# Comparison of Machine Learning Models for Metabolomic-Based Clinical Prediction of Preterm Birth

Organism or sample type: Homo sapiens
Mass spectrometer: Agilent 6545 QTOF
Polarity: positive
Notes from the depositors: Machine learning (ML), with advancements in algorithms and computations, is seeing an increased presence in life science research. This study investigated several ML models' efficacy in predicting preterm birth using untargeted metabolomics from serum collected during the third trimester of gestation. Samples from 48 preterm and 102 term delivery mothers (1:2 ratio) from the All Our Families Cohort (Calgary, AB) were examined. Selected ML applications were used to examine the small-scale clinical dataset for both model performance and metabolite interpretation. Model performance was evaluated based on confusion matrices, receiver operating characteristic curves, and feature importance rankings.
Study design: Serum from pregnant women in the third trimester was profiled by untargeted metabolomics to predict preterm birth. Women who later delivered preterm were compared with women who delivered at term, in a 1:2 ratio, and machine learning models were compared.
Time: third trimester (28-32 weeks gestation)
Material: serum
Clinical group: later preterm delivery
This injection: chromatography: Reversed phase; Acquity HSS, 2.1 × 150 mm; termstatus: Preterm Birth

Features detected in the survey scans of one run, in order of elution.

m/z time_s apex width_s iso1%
117.960 380 2.6e2 3 -
261.109 381 6.4e2 4 -
323.146 381 5.2e2 15 -
353.203 381 5.1e2 8 -
235.130 381 4.4e2 7 -
69.515 381 4.3e2 5 -
181.133 382 4.1e2 3 -
223.149 382 2.8e2 5 -
683.417 382 4.3e2 9 -
369.187 383 3.8e2 11 -
325.161 383 2.8e2 3 -
209.114 383 5.6e2 5 -
299.146 383 3.7e2 2 -
177.006 383 2.8e2 2 -
77.999 383 2.8e2 5 -
252.156 383 1.0e3 4 -
134.118 384 2.7e2 4 -
190.086 384 6.6e2 3 -
311.145 384 3.4e2 7 -
112.967 384 3.2e2 2 -
130.065 384 4.0e2 2 -
119.960 384 3.9e2 30 -
96.960 384 3.7e2 11 -
111.968 384 3.4e2 31 -
132.004 384 2.7e2 8 -
375.216 385 6.4e2 8 -
295.151 385 2.9e2 5 -
357.187 385 6.6e2 3 -
277.141 385 2.7e2 10 -
337.161 386 5.8e2 6 -
252.123 386 3.9e2 4 -
86.517 386 3.6e2 5 -
255.193 386 3.1e2 2 -
134.096 386 6.3e2 3 -
96.960 387 4.1e2 8 -
293.135 387 5.2e2 10 -
112.966 387 3.0e2 3 -
195.099 388 5.4e2 5 -
243.156 388 4.4e2 5 -
327.177 388 3.1e2 3 -
82.022 388 3.9e2 8 -
140.068 388 3.2e2 5 -
397.229 389 5.5e2 10 -
111.968 389 3.6e2 26 -
419.242 389 5.5e2 9 -
279.120 389 2.8e2 2 -
86.518 389 2.7e2 3 -
433.276 390 4.7e2 9 -
100.112 390 2.8e2 3 -
69.515 390 3.6e2 5 -
177.006 390 2.6e2 3 -
122.019 391 2.5e2 3 -
214.143 391 5.1e2 4 -
238.177 391 1.1e3 3 -
477.302 392 6.8e2 9 -
441.255 392 4.7e2 8 -
302.031 392 3.0e2 2 -
521.328 393 8.7e2 10 -
140.068 393 3.6e2 3 -
237.146 394 1.0e3 10 -
191.104 394 1.1e3 16 -
193.119 394 4.5e2 8 -
463.269 394 3.5e2 3 -
99.003 394 3.4e2 12 -
121.088 395 9.7e2 4 -
89.940 395 3.1e2 5 -
205.122 395 3.5e2 2 -
264.232 396 9.2e2 3 -
306.242 396 6.9e2 4 -
144.138 396 5.7e2 3 -
214.918 396 2.4e2 3 -
122.096 396 6.4e2 5 -
263.125 396 6.0e2 7 -
236.162 396 3.4e2 3 -
61.508 396 4.6e2 59 -
287.183 397 3.8e2 8 -
243.158 397 4.9e2 5 -
96.960 397 4.8e2 6 -
261.169 397 4.6e2 2 -
305.134 397 3.3e2 2 -
233.115 397 1.1e3 5 -
565.354 397 9.7e2 9 -
387.234 397 3.4e2 3 -
328.180 398 4.2e2 10 -
214.143 398 8.7e2 3 -
331.208 398 7.4e2 6 -
263.161 398 6.2e2 3 -
105.934 398 3.4e2 12 -
235.130 398 2.8e2 3 -
566.357 399 3.2e2 4 -
609.380 399 1.0e3 9 30
269.115 400 4.2e2 2 -
278.172 400 3.8e2 2 -
112.966 400 3.3e2 7 -
142.562 400 4.8e2 3 -
132.004 400 3.3e2 5 -
401.168 401 5.0e2 4 -
311.146 401 6.9e2 11 -
227.125 401 6.0e2 3 -
653.406 401 7.7e2 9 -
